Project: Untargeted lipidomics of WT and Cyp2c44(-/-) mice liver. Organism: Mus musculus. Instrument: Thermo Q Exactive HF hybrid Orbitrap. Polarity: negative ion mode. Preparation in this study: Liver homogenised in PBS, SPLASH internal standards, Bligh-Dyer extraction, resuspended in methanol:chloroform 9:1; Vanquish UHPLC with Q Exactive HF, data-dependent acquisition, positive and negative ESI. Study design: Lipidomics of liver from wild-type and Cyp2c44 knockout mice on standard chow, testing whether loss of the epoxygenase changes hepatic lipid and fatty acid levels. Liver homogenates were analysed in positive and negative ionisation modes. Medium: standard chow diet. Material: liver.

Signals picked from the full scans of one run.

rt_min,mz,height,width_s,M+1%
4.90,509.289,8.1e5,8,26
4.90,381.302,5.1e5,7,29
4.90,349.112,1.4e5,5,-
4.90,555.352,1.4e5,11,-
4.90,445.273,1.3e5,10,-
4.90,225.013,1.1e5,39,-
4.92,337.207,2.0e5,5,-
4.92,310.240,1.9e5,5,-
4.92,394.110,1.3e5,6,-
4.92,249.186,1.1e5,6,-
4.92,449.328,1.1e5,13,-
4.94,483.274,1.7e6,6,24
4.94,373.275,8.5e5,6,28
4.94,293.213,2.3e5,7,-
4.94,479.338,2.3e5,6,30
4.94,554.342,1.3e5,14,-
4.96,464.279,1.5e6,7,25
4.96,490.297,3.2e5,5,-
4.96,373.166,1.7e5,6,-
4.98,269.212,1.2e6,6,20
4.98,614.346,7.4e5,6,36
4.98,1035.665,6.2e5,5,53
4.98,608.318,6.0e5,7,32
4.98,347.260,5.3e5,11,29
4.98,480.274,4.7e5,5,24
4.98,480.310,3.8e5,6,-
4.98,552.310,3.5e5,6,-
4.98,264.161,3.1e5,21,-
4.98,530.303,2.8e5,6,-
4.98,561.328,1.4e5,6,-
4.98,595.422,1.3e5,24,-
4.98,418.308,1.1e5,6,-
5.00,321.244,4.9e5,6,19
5.00,384.255,4.7e5,6,36
5.00,590.311,3.5e5,7,26
5.00,393.302,1.8e5,7,-
5.02,451.344,4.3e5,9,31
5.02,550.352,3.4e5,5,34
5.02,535.294,2.6e5,10,36
5.02,345.244,2.4e5,12,-
5.02,494.289,1.7e5,5,-
5.02,381.266,1.1e5,17,-
5.04,784.427,3.3e5,8,44
5.04,798.442,2.7e5,7,43
5.04,1042.500,1.2e5,24,48
5.04,650.368,1.1e5,5,-
5.06,444.334,8.1e5,6,26
5.06,299.097,7.2e5,5,-
5.06,344.094,3.0e5,5,-
5.06,383.318,2.0e5,18,24
5.06,248.961,1.5e5,7,-
5.06,539.322,1.3e5,14,-
5.06,613.432,1.3e5,20,41
5.06,301.239,1.1e5,26,-
5.08,954.447,1.9e5,23,50
5.08,333.221,1.3e5,8,-
5.08,389.271,1.1e5,8,-
5.10,526.295,1.3e6,6,29
5.10,460.284,1.1e6,7,23
5.10,532.305,1.1e6,6,31
5.10,423.349,2.4e5,10,-
5.12,299.260,7.3e5,6,18
5.12,387.231,5.4e5,5,-
5.12,397.260,3.3e5,6,-
5.12,214.969,1.3e5,58,-
5.14,616.362,1.5e6,6,35
5.14,509.289,3.8e5,6,-
5.14,520.266,2.2e5,5,-
5.14,337.276,1.9e5,6,-
5.14,768.395,1.7e5,9,39
5.14,923.462,1.5e5,14,36
5.14,511.327,1.4e5,7,-
5.14,363.255,1.2e5,5,-
5.14,529.303,1.1e5,5,-
5.15,696.373,6.3e5,7,35
5.15,383.281,4.6e5,12,25
5.15,614.330,1.8e5,5,-
5.15,535.306,1.8e5,5,-
5.15,973.627,1.8e5,5,52
5.15,710.390,1.5e5,6,-
5.15,680.378,1.3e5,7,-
5.15,891.471,1.1e5,9,-
5.17,573.390,1.6e6,5,31
5.17,634.335,5.6e5,6,37
5.17,506.289,2.7e5,5,-
5.17,1011.514,1.4e5,15,42
5.17,471.370,1.3e5,19,-
5.17,616.327,1.2e5,5,-
5.19,1087.696,8.9e5,4,61
5.19,416.281,7.2e5,5,31
5.19,506.324,3.7e5,5,-
5.19,556.318,2.9e5,5,-
5.19,325.276,2.5e5,8,-
5.23,319.228,2.8e5,6,-
5.23,557.321,2.4e5,8,-
5.25,540.556,1.6e6,8,-
5.25,532.301,6.9e5,7,-
5.25,336.255,6.4e5,6,-
5.25,470.348,5.5e5,7,-
5.25,258.916,4.1e5,4,-
5.25,1025.636,3.7e5,6,48
5.25,510.285,2.7e5,6,-
5.25,258.925,2.6e5,4,-
5.25,259.167,2.1e5,4,-
5.25,324.255,2.1e5,7,-
5.25,584.355,2.0e5,6,-
5.25,300.960,1.8e5,15,-
5.27,490.296,4.5e5,4,-
5.27,1103.651,3.6e5,7,60
5.27,511.291,1.6e5,12,-
5.27,654.309,1.5e5,7,-
5.29,432.334,6.2e5,7,26
5.29,299.260,5.5e5,7,-
5.31,297.244,1.3e6,5,18
5.31,395.317,1.2e6,7,26
5.31,656.379,6.7e5,5,-
5.31,409.333,5.5e5,6,-
5.31,552.293,3.2e5,5,-
5.31,423.312,3.0e5,5,-
5.31,597.401,2.0e5,10,-
5.31,437.328,1.7e5,14,-
5.31,593.407,1.4e5,5,-
5.31,539.361,1.3e5,6,-
5.31,513.344,1.2e5,10,-
5.31,328.237,1.1e5,20,-
5.33,439.343,1.0e6,8,24
5.33,642.361,9.0e5,6,39
5.33,413.328,8.3e5,5,26
5.33,453.359,7.1e5,7,-
5.33,485.337,6.7e5,5,-
5.33,509.385,5.9e5,8,31
5.33,271.228,5.6e5,6,-
5.33,481.353,5.5e5,8,31
5.33,497.386,4.6e5,6,-
5.33,467.338,4.2e5,7,-
5.33,555.390,3.7e5,5,-
5.33,499.364,3.7e5,7,33
5.33,525.418,3.6e5,9,-
5.33,1119.685,3.4e5,5,55
5.33,469.390,3.3e5,6,-
5.33,507.368,3.2e5,7,-
5.33,495.371,3.0e5,10,-
5.33,391.271,2.6e5,5,-
5.33,399.349,2.6e5,5,-
5.33,722.391,2.5e5,6,-
5.33,423.348,2.2e5,5,-
5.33,225.186,1.9e5,5,-
5.33,567.390,1.9e5,5,-
5.33,537.417,1.9e5,5,-
5.33,271.191,1.9e5,5,-
5.33,477.235,1.6e5,5,-
5.33,555.425,1.6e5,6,-
5.33,526.383,1.5e5,9,-
5.33,954.446,1.4e5,13,-
5.33,391.198,1.4e5,6,-
5.33,513.381,1.4e5,26,-
5.33,405.178,1.3e5,9,-
5.33,524.279,1.3e5,7,-
5.33,627.412,1.3e5,6,-
5.33,269.176,1.2e5,6,-
5.33,415.234,1.2e5,18,-
5.33,609.401,1.1e5,13,-
5.34,407.317,1.4e6,5,28
5.34,341.307,5.2e5,7,26
5.34,616.361,3.7e5,5,-
5.34,375.128,3.5e5,5,-
5.34,1010.511,3.0e5,15,53
5.34,488.358,3.0e5,9,-
5.34,285.244,2.9e5,5,-
5.34,361.187,1.3e5,5,-
5.34,357.193,1.1e5,5,-
5.37,712.405,1.5e6,6,40
5.37,726.420,7.7e5,6,41
5.37,931.580,7.1e5,5,-
5.37,487.292,2.9e5,12,-
5.37,524.299,1.7e5,5,-
5.37,640.346,1.2e5,6,-
5.38,520.266,8.8e5,8,31
5.38,927.546,1.9e5,6,-
5.38,1400.895,1.5e5,5,-
5.38,536.241,1.5e5,6,-
5.38,933.591,1.3e5,5,-
5.38,256.237,1.1e5,13,-
5.40,1426.914,6.2e5,6,82
5.40,566.274,3.5e5,8,-
5.40,552.205,2.7e5,6,-
5.40,1045.648,1.6e5,4,-
5.40,906.463,1.4e5,20,-
5.40,371.317,1.3e5,8,-
5.42,572.383,1.1e6,6,-
5.42,466.293,4.2e5,7,-
5.42,1094.739,3.7e5,5,-
5.42,409.309,2.4e5,5,-
5.42,989.585,1.8e5,5,-
5.42,580.325,1.4e5,4,-
5.42,300.967,1.3e5,11,-
5.42,511.328,1.1e5,9,-
5.44,1087.695,1.5e6,5,60
5.44,506.325,6.7e5,6,20
5.44,634.334,6.2e5,6,33
